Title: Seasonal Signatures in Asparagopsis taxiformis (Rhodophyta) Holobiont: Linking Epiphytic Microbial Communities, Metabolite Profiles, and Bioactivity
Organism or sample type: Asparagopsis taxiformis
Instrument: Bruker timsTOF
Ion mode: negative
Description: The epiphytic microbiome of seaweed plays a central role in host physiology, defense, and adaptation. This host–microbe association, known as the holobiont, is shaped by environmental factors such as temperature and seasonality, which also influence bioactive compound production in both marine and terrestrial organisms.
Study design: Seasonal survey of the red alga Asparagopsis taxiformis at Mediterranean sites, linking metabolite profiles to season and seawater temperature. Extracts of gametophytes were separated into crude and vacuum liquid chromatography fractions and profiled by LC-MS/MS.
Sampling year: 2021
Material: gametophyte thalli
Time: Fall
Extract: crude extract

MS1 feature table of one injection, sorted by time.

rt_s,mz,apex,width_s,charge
623,381.1951,1.3e3,25,-
625,789.5722,3.8e3,25,1
625,523.3921,2.8e3,120,-
625,765.5281,2.7e3,25,1
625,775.5561,2.4e3,23,-
625,799.3548,1.4e3,30,-
625,709.4091,1.4e3,11,-
625,236.1055,1.2e3,19,-
627,769.4858,4.5e3,82,-
627,779.4967,4.3e3,15,1
627,523.3377,2.0e3,68,-
629,221.1548,2.8e3,25,-
629,443.8447,2.5e3,9,-
629,645.5126,2.4e3,40,-
629,826.5239,2.1e3,11,-
629,144.9648,2.1e3,315,-
629,378.2962,1.8e3,43,-
629,271.2284,1.3e3,26,-
629,814.5267,1.3e3,13,-
629,688.8891,1.1e3,11,-
631,835.5599,3.6e3,9,-
631,847.5611,3.5e3,9,1
631,297.0473,3.4e3,8,-
631,736.4375,1.6e3,34,-
632,705.5072,4.6e3,23,-
632,837.5718,2.2e3,9,-
632,171.1030,1.5e3,23,-
632,688.3629,1.4e3,17,-
632,781.5102,1.2e3,11,-
632,688.2238,1.0e3,11,-
634,469.2285,1.6e3,28,-
634,196.9104,1.3e3,15,-
636,727.4168,2.4e3,26,-
636,487.3647,2.0e3,55,-
636,737.4435,1.4e3,13,-
638,736.2888,4.7e3,11,-
638,344.2807,4.3e3,13,-
638,328.2858,3.0e3,30,-
638,710.2644,2.3e3,23,-
638,502.4190,1.9e3,57,-
638,410.2646,1.4e3,34,-
640,282.2805,4.3e3,15,-
640,726.2600,3.9e3,9,-
640,732.3294,3.4e3,23,-
640,734.3091,3.1e3,31,-
640,345.2830,2.7e3,60,-
640,991.3823,2.5e3,11,-
640,365.2839,2.5e3,11,-
640,967.3389,2.1e3,11,-
640,680.2766,1.4e3,25,-
642,746.3458,4.4e3,26,1
642,729.4323,4.2e3,7,-
642,733.4348,3.0e3,51,-
642,425.1854,2.4e3,67,-
642,627.5186,2.3e3,55,-
642,779.5795,1.4e3,23,-
644,843.4299,4.7e3,7,-
644,571.3268,4.6e3,26,-
644,585.3598,4.3e3,74,1
644,421.1486,3.0e3,76,-
644,732.2948,2.9e3,17,-
644,717.6092,2.9e3,77,-
644,647.3058,2.9e3,49,-
644,805.5223,2.5e3,17,-
644,732.4391,2.4e3,54,-
644,601.3552,2.2e3,70,-
644,691.2863,2.0e3,93,-
644,681.4895,1.5e3,19,-
646,730.6274,4.2e3,55,1
646,932.3164,4.2e3,41,1
646,612.3308,4.0e3,62,1
646,367.1619,3.7e3,90,-
646,788.6723,3.6e3,67,-
646,718.5714,3.4e3,23,2
646,918.3006,3.4e3,42,-
646,645.5131,3.2e3,39,-
646,697.5079,3.1e3,9,-
646,718.9378,3.0e3,11,-
646,531.3725,2.9e3,69,-
646,695.3912,2.7e3,17,-
646,849.5752,2.5e3,9,-
646,773.6323,2.1e3,47,-
646,718.7930,2.1e3,13,-
646,455.2718,1.9e3,76,-
646,737.5625,1.9e3,38,-
646,275.0543,1.9e3,49,-
646,554.3612,1.9e3,62,-
646,555.3091,1.8e3,81,-
646,174.0775,1.8e3,31,-
646,313.1135,1.7e3,49,-
646,680.4485,1.7e3,45,-
646,631.4956,1.7e3,11,-
646,357.2466,1.6e3,113,-
647,718.5794,4.0e3,15,2
647,539.3263,3.7e3,63,-
647,719.1001,3.3e3,11,-
647,755.5299,3.3e3,57,1
647,365.2183,3.1e3,77,-
647,779.5139,3.0e3,35,1
647,719.0301,2.9e3,13,-
647,719.7797,2.8e3,11,3
647,383.1747,2.8e3,98,-
647,443.1414,2.7e3,73,-
647,718.8258,2.7e3,15,-
647,719.9130,2.6e3,11,-
647,719.1834,2.3e3,11,2
647,704.8795,2.0e3,8,-
647,704.8452,1.9e3,9,-
647,527.4468,1.9e3,68,-
647,339.2360,1.9e3,103,-
647,618.2817,1.8e3,8,-
647,320.9985,1.8e3,8,-
647,625.3982,1.8e3,57,-
647,495.3194,1.8e3,17,-
647,705.4485,1.6e3,11,-
647,722.3021,1.6e3,13,-
647,683.4232,1.6e3,24,-
647,629.3679,1.6e3,42,-
647,763.5750,1.6e3,66,-
649,172.9580,3.6e3,50,-
649,737.4692,2.8e3,51,1
649,661.5787,2.8e3,26,-
649,418.3432,2.7e3,80,-
649,719.1423,2.5e3,15,-
649,719.2059,2.4e3,15,2
649,232.9251,2.4e3,8,-
649,743.4507,2.4e3,13,-
649,569.2823,2.1e3,63,-
649,908.2727,2.1e3,19,-
649,616.4617,1.9e3,17,-
649,705.4743,1.8e3,15,-
649,174.8409,1.7e3,41,-
649,691.5212,1.6e3,55,-
651,570.3308,3.7e3,45,-
651,675.4881,2.2e3,17,-
651,596.3776,2.1e3,83,-
651,433.2629,1.8e3,93,-
651,659.3785,1.8e3,62,-
651,669.6045,1.6e3,40,-
651,480.3074,1.6e3,52,-
653,221.0673,4.7e3,75,-
653,515.2814,4.3e3,66,-
653,669.4102,2.9e3,19,-
653,725.4409,2.9e3,19,-
653,717.5724,2.6e3,51,-
653,611.4531,2.6e3,8,-
653,787.5560,2.5e3,19,-
653,553.3116,1.9e3,70,-
655,833.5194,4.5e3,6,-
655,847.3813,4.4e3,8,-
655,501.4163,4.2e3,84,-
655,253.0934,4.1e3,65,-
655,881.5440,3.1e3,9,-
655,357.3194,3.1e3,42,-
655,517.2815,2.5e3,71,-
655,611.3830,2.5e3,78,-
655,540.3287,2.0e3,63,-
655,145.0325,1.9e3,34,-
655,753.5475,1.7e3,44,-
655,170.8452,1.7e3,48,-
655,653.3581,1.5e3,17,-
655,736.4372,1.5e3,23,-
657,403.3247,4.0e3,109,-
657,479.3051,3.8e3,62,-
657,172.8431,3.0e3,58,-
657,709.4890,2.9e3,36,-
657,311.1174,2.8e3,82,-
657,614.4925,2.3e3,8,-
657,284.2612,2.3e3,12,-
657,511.2600,2.2e3,119,-
657,383.3529,2.1e3,15,-
657,325.1843,1.9e3,35,-
657,279.8128,1.9e3,40,-
657,755.4280,1.9e3,39,-
657,341.1741,1.6e3,18,-
657,420.1529,1.6e3,30,-
659,761.5743,2.8e3,69,1
659,724.4559,1.8e3,104,-
659,158.9392,1.5e3,23,-
661,875.5897,4.3e3,9,-
661,561.4377,4.1e3,66,1
661,741.4800,3.8e3,8,-
661,510.2627,3.3e3,120,-
661,664.4896,3.2e3,114,1
661,363.1847,3.2e3,113,-
661,817.5094,3.1e3,12,-
661,466.3315,2.7e3,9,-
661,237.0985,2.4e3,113,-
661,807.4812,2.2e3,12,-
661,189.8742,2.0e3,46,-
661,582.3582,1.9e3,113,-
661,556.2691,1.5e3,30,-
661,695.4693,1.4e3,9,-
661,688.2854,1.3e3,7,-
663,831.5249,4.0e3,11,1
663,239.0941,3.4e3,81,-
663,845.6358,3.1e3,49,1
663,691.3966,2.5e3,6,-
663,218.8309,2.4e3,194,-
663,290.7760,1.9e3,21,-
